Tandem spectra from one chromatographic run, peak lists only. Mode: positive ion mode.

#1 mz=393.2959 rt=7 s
over 50%: 149.023 | 15 to 50%: 393.295 | up to 15%: 105.065 128.945 130.058 132.986 162.025 163.971 165.032 182.941 191.104 212.007 215.954 219.217 232.123 233.105 294.865 296.865 300.910 329.178 349.194 379.243

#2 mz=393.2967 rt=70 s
over 50%: 149.024 | 15 to 50%: 311.164 393.295 | up to 15%: 99.080 126.947 136.933 144.987 150.025 151.029 168.955 187.001 193.052 209.047 229.066 248.999 281.195 291.126 327.160 347.195 363.234 365.211 391.352

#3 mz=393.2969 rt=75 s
over 50%: 149.023 | 15 to 50%: 150.025 179.050 393.300 | up to 15%: 83.094 109.124 120.964 121.039 154.016 167.038 178.980 191.050 197.020 201.165 209.056 217.074 253.049 277.147 309.146 327.156 327.193 341.224

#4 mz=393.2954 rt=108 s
over 50%: 149.023 | 15 to 50%: 327.159 | up to 15%: 111.120 128.966 132.961 133.103 146.102 146.969 150.028 158.992 164.922 168.036 185.028 206.938 296.130 298.100 307.018 308.140 309.152 326.158 331.223 347.185

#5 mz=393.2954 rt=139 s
over 50%: 149.023 | up to 15%: 85.099 129.053 137.130 143.093 150.025 189.161 207.978 210.961 213.167 255.080 256.059 281.171 295.880 305.120 309.151 311.168 312.040 325.142 329.173 345.184 347.190

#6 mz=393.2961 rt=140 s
over 50%: 149.022 | 15 to 50%: 149.048 150.027 311.166 327.158 393.299 | up to 15%: 50.960 88.971 116.966 119.087 121.026 129.972 146.995 195.099 223.922 283.119 299.138 309.143 334.028 340.072 355.224 365.208

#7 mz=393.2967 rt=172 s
over 50%: 149.023 | 15 to 50%: 347.192 393.294 | up to 15%: 116.965 117.966 126.961 150.029 158.993 168.035 172.133 181.990 209.047 235.241 237.059 241.107 252.051 285.006 308.141 327.155 329.176 341.272 350.827

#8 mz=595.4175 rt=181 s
over 50%: 309.204 | 15 to 50%: 347.181 | up to 15%: 129.120 144.101 175.037 209.052 263.109 269.092 281.036 310.206 311.209 311.265 325.893 326.960 327.050 329.149 365.363 372.384 377.122 473.944 487.793 491.096

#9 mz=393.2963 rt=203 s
over 50%: 149.023 | 15 to 50%: 150.026 393.296 | up to 15%: 77.080 131.083 164.930 184.002 195.013 225.048 234.124 241.187 241.929 255.207 267.106 274.130 306.123 311.169 321.223 327.165 338.926 346.873 347.186

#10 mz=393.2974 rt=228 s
over 50%: 149.025 | 15 to 50%: 150.028 311.171 393.298 | up to 15%: 119.087 125.061 140.956 140.977 155.148 156.956 168.036 208.948 226.958 239.130 259.083 268.902 281.199 309.150 325.143 329.171 347.186 370.897

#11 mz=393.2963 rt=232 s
over 50%: 149.024 | 15 to 50%: 150.030 329.178 369.936 393.291 | up to 15%: 116.065 137.009 146.976 151.024 170.997 185.006 189.056 189.120 201.163 211.068 262.828 293.910 311.170 331.223 337.160 342.091 391.250

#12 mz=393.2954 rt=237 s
over 50%: 149.024 | 15 to 50%: 150.025 167.029 347.187 | up to 15%: 109.113 111.115 116.983 133.114 138.987 148.121 162.967 172.127 186.841 190.995 208.001 213.164 223.967 255.067 327.159 327.192 331.206 393.296

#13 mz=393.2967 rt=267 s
over 50%: 149.024 | 15 to 50%: 150.025 393.295 | up to 15%: 96.095 119.087 121.026 133.098 136.004 147.113 167.035 167.107 169.993 171.025 173.041 186.942 209.044 212.944 236.958 263.186 307.000 309.147 332.863

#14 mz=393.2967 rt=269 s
over 50%: 149.024 | 15 to 50%: 329.181 393.297 | up to 15%: 95.034 98.976 105.075 116.973 121.030 131.088 150.028 159.118 163.102 167.034 189.014 201.005 221.100 228.833 263.089 329.946 347.192 370.223 391.383

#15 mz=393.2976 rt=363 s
over 50%: 149.023 | 15 to 50%: 393.295 | up to 15%: 111.135 121.032 133.102 135.003 146.110 150.025 166.114 168.041 187.024 201.958 213.039 253.913 263.086 307.153 310.931 325.165 329.182 331.219 346.192 350.187

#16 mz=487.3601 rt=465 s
over 50%: 487.360 | up to 15%: 96.920 121.966 135.020 160.979 161.014 198.894 204.990 208.997 215.954 229.068 247.205 261.107 262.938 290.201 322.785 353.824 398.855 399.797 419.108 442.149 485.123

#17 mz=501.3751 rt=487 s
over 50%: 501.376 | up to 15%: 138.908 170.971 182.970 189.002 199.051 205.038 218.083 227.959 257.030 263.941 268.059 273.170 283.039 327.222 331.070 339.233 360.904 367.852 427.406 431.740 497.464

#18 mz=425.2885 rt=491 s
over 50%: 425.286 | 15 to 50%: 114.095 123.119 146.995 148.991 157.091 184.893 248.068 281.096 355.194 362.019 365.849 373.778 423.287 | up to 15%: 149.015 153.026 205.203 209.063 232.078 359.289 374.751 387.026

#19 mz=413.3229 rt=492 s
over 50%: 413.324 | up to 15%: 81.036 82.945 99.080 100.955 117.095 132.968 147.114 149.071 155.023 158.957 164.112 175.106 177.021 226.962 246.948 269.000 343.807 369.249 385.287 394.445 411.357

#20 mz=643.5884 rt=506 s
over 50%: 137.010 153.004 171.015 391.306 | 15 to 50%: 119.002 121.012 155.020 173.011 373.298 392.304 643.587 | up to 15%: 138.007 139.020 141.025 153.046 161.019 172.016 205.070 206.987 393.311 407.299 641.477

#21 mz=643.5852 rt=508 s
over 50%: 171.015 391.305 | 15 to 50%: 121.014 137.008 153.004 155.020 172.013 407.303 641.471 643.582 | up to 15%: 125.039 133.034 133.990 156.029 185.112 315.237 319.909 373.296 374.294 392.308 625.156 625.575

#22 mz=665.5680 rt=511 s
over 50%: 665.568 | up to 15%: 130.018 137.009 152.068 157.994 164.989 171.016 172.017 173.135 176.991 321.248 325.269 331.276 339.284 359.097 391.296 407.160 410.162 410.202 429.171 454.384 645.601

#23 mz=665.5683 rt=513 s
over 50%: 665.566 | up to 15%: 137.016 139.004 147.075 171.017 172.015 182.895 247.211 281.006 282.263 300.277 301.211 321.141 336.234 348.141 375.278 380.355 383.884 391.296 552.434 646.612 663.490

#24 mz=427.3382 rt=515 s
over 50%: 427.337 | 15 to 50%: 184.888 280.210 | up to 15%: 97.100 137.142 163.120 174.099 174.995 187.113 192.012 202.999 220.075 221.957 232.129 235.238 269.134 331.215 341.790 351.256 379.247 411.350 424.284

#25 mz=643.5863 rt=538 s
over 50%: 137.008 153.004 171.015 391.307 | 15 to 50%: 121.014 154.005 155.018 172.013 392.309 393.302 407.301 643.586 | up to 15%: 121.041 122.011 134.992 137.042 155.171 157.019 171.044 173.012 625.586 641.481

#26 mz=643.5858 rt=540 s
over 50%: 137.009 171.014 391.305 | 15 to 50%: 121.014 153.003 155.020 173.012 389.283 392.310 641.477 643.584 | up to 15%: 122.017 123.011 154.006 156.017 156.994 157.020 217.083 299.836 390.289 407.300 410.931

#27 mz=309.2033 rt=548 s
over 50%: 115.086 116.106 124.087 153.004 156.996 171.017 173.107 218.877 309.207 | 15 to 50%: 85.097 105.043 107.086 128.055 128.108 140.902 155.020 157.098 163.107 200.205 226.117 254.866 269.300

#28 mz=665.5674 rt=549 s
over 50%: 665.569 | up to 15%: 92.054 107.086 117.054 137.011 153.001 153.124 171.010 184.886 219.032 283.209 286.091 297.236 304.095 311.294 375.293 381.298 497.247 499.603 646.588 656.857 663.477

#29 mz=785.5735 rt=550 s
over 50%: 785.575 | up to 15%: 110.096 143.034 186.071 197.013 213.005 223.013 228.999 241.978 259.013 297.100 299.090 301.950 393.301 413.254 449.302 603.492 641.490 675.544 697.561 769.680 770.689

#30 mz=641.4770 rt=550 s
over 50%: 641.480 | 15 to 50%: 137.008 153.004 171.014 391.304 | up to 15%: 113.137 118.996 121.013 154.004 155.021 169.030 191.058 215.003 239.148 267.086 281.106 282.193 311.194 373.294 392.307 594.540 603.494

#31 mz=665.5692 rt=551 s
over 50%: 665.569 | up to 15%: 109.116 121.014 123.012 139.017 139.147 153.002 154.009 155.018 157.016 157.138 171.017 173.011 174.034 195.046 285.247 298.138 339.175 394.304 617.481 645.588 663.459

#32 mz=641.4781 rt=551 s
over 50%: 641.477 | 15 to 50%: 171.013 391.309 | up to 15%: 113.059 121.015 137.010 137.133 138.009 153.004 155.020 173.002 194.994 196.997 233.197 266.963 284.275 326.223 333.825 373.293 374.298 392.306 602.489

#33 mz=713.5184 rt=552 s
over 50%: 713.518 | up to 15%: 113.133 142.122 150.133 179.005 209.054 235.010 267.064 285.093 294.139 295.269 310.319 329.244 345.188 369.188 371.181 379.275 384.301 602.482 642.493 697.514 711.411

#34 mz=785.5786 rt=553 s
over 50%: 785.575 | up to 15%: 104.049 125.101 179.002 183.980 197.011 198.979 228.998 230.001 247.013 269.046 279.103 281.107 281.147 283.098 284.301 309.202 535.223 641.482 642.474 665.563 769.680

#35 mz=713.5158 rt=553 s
over 50%: 713.517 | 15 to 50%: 326.277 603.493 | up to 15%: 184.893 191.063 212.982 225.038 254.992 269.082 299.086 307.178 329.245 351.234 359.244 401.245 402.241 413.268 429.245 506.922 515.403 641.495 664.537

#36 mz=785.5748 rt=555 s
over 50%: 785.575 | up to 15%: 83.085 86.043 121.019 127.038 196.975 198.992 210.990 213.005 235.205 257.021 309.276 449.295 601.494 602.490 641.482 642.477 666.570 769.672 770.681 770.843 783.629

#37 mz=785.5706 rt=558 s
over 50%: 785.571 | 15 to 50%: 229.003 769.670 | up to 15%: 156.986 160.102 166.065 186.130 216.970 230.979 247.012 393.298 413.268 435.334 450.291 603.487 666.574 667.568 713.273 722.460 770.669 770.732 783.799

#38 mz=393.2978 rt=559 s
over 50%: 149.023 393.298 | 15 to 50%: 140.984 150.028 281.180 | up to 15%: 79.056 101.059 132.986 138.962 167.040 184.887 201.075 225.860 226.052 265.005 277.014 281.112 283.845 313.161 319.213 327.226 350.187

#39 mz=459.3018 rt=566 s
over 50%: 235.052 291.115 347.174 | 15 to 50%: 236.056 292.120 | up to 15%: 85.099 91.052 105.071 109.101 123.114 159.026 164.927 200.872 221.091 240.305 253.059 292.154 347.922 348.182 348.219 443.283 456.457

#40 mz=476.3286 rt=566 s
over 50%: 291.116 347.177 | 15 to 50%: 235.051 292.119 348.181 403.242 | up to 15%: 98.060 122.095 138.014 139.006 141.008 147.117 171.013 236.056 237.075 239.117 291.149 305.126 404.238 419.270 431.348 459.308

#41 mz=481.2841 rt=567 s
over 50%: 481.280 | up to 15%: 114.088 117.960 161.888 167.990 173.136 177.092 178.885 199.963 225.037 228.110 242.944 268.104 275.112 293.141 299.067 313.088 340.300 351.275 396.746 478.338 479.325

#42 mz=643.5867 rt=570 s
over 50%: 137.009 153.004 171.015 391.305 | 15 to 50%: 121.013 122.015 138.007 155.019 373.292 392.305 641.481 643.585 | up to 15%: 98.983 153.034 154.005 156.018 172.015 173.009 177.126 389.291 407.303 641.643

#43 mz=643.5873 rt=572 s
over 50%: 121.013 153.005 155.019 171.015 391.305 | 15 to 50%: 118.996 137.009 138.009 154.005 156.017 172.015 173.011 213.008 389.290 392.306 407.302 601.474 641.478 643.590 | up to 15%: 179.003 181.069 195.091

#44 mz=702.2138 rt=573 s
over 50%: 223.064 355.073 | 15 to 50%: 224.065 225.054 281.051 285.014 297.087 299.061 300.060 356.070 357.066 359.029 360.024 371.105 429.091 430.092 | up to 15%: 283.052 341.020 358.069 373.083 445.128 700.678

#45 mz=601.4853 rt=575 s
over 50%: 213.007 229.002 601.486 | 15 to 50%: 164.985 179.002 180.981 194.997 195.996 196.973 197.010 198.015 198.991 199.009 210.991 214.006 214.986 230.002 247.011 267.091 281.103 435.274 | up to 15%: 284.082

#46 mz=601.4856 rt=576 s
over 50%: 194.997 197.012 198.994 214.988 229.003 601.484 | 15 to 50%: 164.985 179.003 180.978 182.998 195.999 196.975 198.012 210.993 213.010 214.006 216.984 230.003 232.997 267.090 281.104 310.312

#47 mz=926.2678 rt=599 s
over 50%: 299.063 355.071 356.071 359.028 | 15 to 50%: 115.110 173.154 175.132 185.134 214.155 221.086 223.067 231.198 341.017 357.067 360.030 371.101 372.102 429.088 430.085 431.086 445.119 | up to 15%: 117.089

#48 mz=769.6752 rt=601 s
over 50%: 769.673 | 15 to 50%: 179.002 194.996 196.977 197.012 210.992 213.006 214.987 229.002 230.003 247.009 267.097 281.107 | up to 15%: 133.085 184.075 198.989 231.002 267.243 283.086 297.095 436.309 437.282

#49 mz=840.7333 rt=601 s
over 50%: 394.347 | 15 to 50%: 395.353 508.418 | up to 15%: 133.094 165.094 165.170 170.099 178.997 182.127 196.128 213.246 322.289 394.226 504.450 507.412 561.485 584.419 585.405 836.691 838.618 838.702 840.727

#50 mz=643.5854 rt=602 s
over 50%: 153.003 171.014 391.303 | 15 to 50%: 121.014 137.008 155.021 374.299 392.309 407.296 643.583 | up to 15%: 122.022 122.993 153.998 158.996 172.014 194.996 373.293 393.315 601.481 602.490 603.485 641.669

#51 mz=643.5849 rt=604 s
over 50%: 137.008 171.014 391.304 | 15 to 50%: 121.015 138.008 153.005 155.018 156.999 172.014 392.308 393.306 643.584 | up to 15%: 122.019 137.135 139.006 139.022 173.012 267.094 343.254 373.294 407.293 601.492

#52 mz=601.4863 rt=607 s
over 50%: 179.000 194.997 197.011 213.008 214.987 229.002 247.010 601.487 | 15 to 50%: 164.987 180.981 195.998 198.996 210.990 230.007 230.997 249.080 267.089 269.087 281.107 283.086 | up to 15%: 199.992 232.996

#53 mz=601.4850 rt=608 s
over 50%: 197.013 229.002 601.486 | 15 to 50%: 164.985 179.000 180.979 194.996 196.977 198.991 210.993 213.006 214.005 214.986 217.002 230.002 247.011 267.090 281.105 | up to 15%: 180.000 232.998 249.079 435.274

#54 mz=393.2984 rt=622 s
over 50%: 134.095 149.026 393.296 | 15 to 50%: 55.085 130.156 135.090 138.124 145.103 150.102 167.998 171.013 193.053 282.234 284.302 292.791 316.113 322.279 324.256 331.382 364.308 377.164 391.362

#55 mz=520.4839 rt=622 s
over 50%: 123.082 166.158 172.089 181.080 195.124 209.086 227.028 266.100 268.261 298.345 302.950 321.085 324.206 352.036 365.166 381.326 432.431 486.232 502.345 506.395 517.397 518.535

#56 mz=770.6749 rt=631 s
over 50%: 229.003 770.673 | 15 to 50%: 180.002 180.984 194.996 197.010 198.992 230.999 435.276 | up to 15%: 164.984 166.966 192.989 210.995 213.006 218.979 249.994 267.088 280.104 283.087 317.088 449.339 604.367

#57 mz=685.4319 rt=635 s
over 50%: 685.434 | up to 15%: 107.086 149.131 163.143 171.018 182.108 208.118 338.139 360.028 392.296 406.053 445.181 495.290 497.269 511.938 516.545 552.311 553.333 608.383 609.503 643.586 682.693

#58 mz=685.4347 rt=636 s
over 50%: 685.435 | up to 15%: 89.056 91.054 101.059 149.043 149.134 194.999 223.067 225.046 287.013 385.233 399.292 449.293 498.278 500.422 549.923 552.341 613.525 614.520 642.382 682.641 683.482

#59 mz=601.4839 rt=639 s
over 50%: 194.997 197.012 229.001 601.484 | 15 to 50%: 133.082 164.986 179.000 180.982 192.982 196.975 198.008 213.008 213.048 214.987 216.984 230.000 247.011 249.076 267.091 268.088 283.081 297.097

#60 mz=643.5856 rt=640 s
over 50%: 121.013 137.009 153.003 171.015 391.302 643.580 | 15 to 50%: 138.005 138.026 155.001 155.017 156.016 157.979 194.954 212.999 215.983 247.026 389.293 473.462 601.485 641.421 641.467 641.609

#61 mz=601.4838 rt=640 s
over 50%: 194.996 197.012 229.002 601.483 | 15 to 50%: 164.989 179.001 180.982 182.994 196.978 197.982 198.991 210.992 213.007 214.008 214.987 216.996 232.997 247.012 267.092 283.081 297.099 436.276

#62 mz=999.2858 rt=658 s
over 50%: 355.070 356.071 359.031 371.099 | 15 to 50%: 223.062 239.094 267.003 281.050 299.063 341.012 357.069 361.024 372.099 415.036 429.090 430.087 431.086 445.122 | up to 15%: 166.112 300.062 301.063 503.111

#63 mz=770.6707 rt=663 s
over 50%: 149.131 178.998 213.011 229.002 770.679 | 15 to 50%: 179.183 180.985 182.002 197.010 199.015 199.994 211.028 214.007 214.995 250.986 283.266 449.291 469.291 605.490 660.552 768.606 768.760

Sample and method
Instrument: maXis
Method: maXis, positive mode
Run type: blank
Project: 137 Standards maXis No Background Positive
Tags: 137 Standards, Calibration Curve
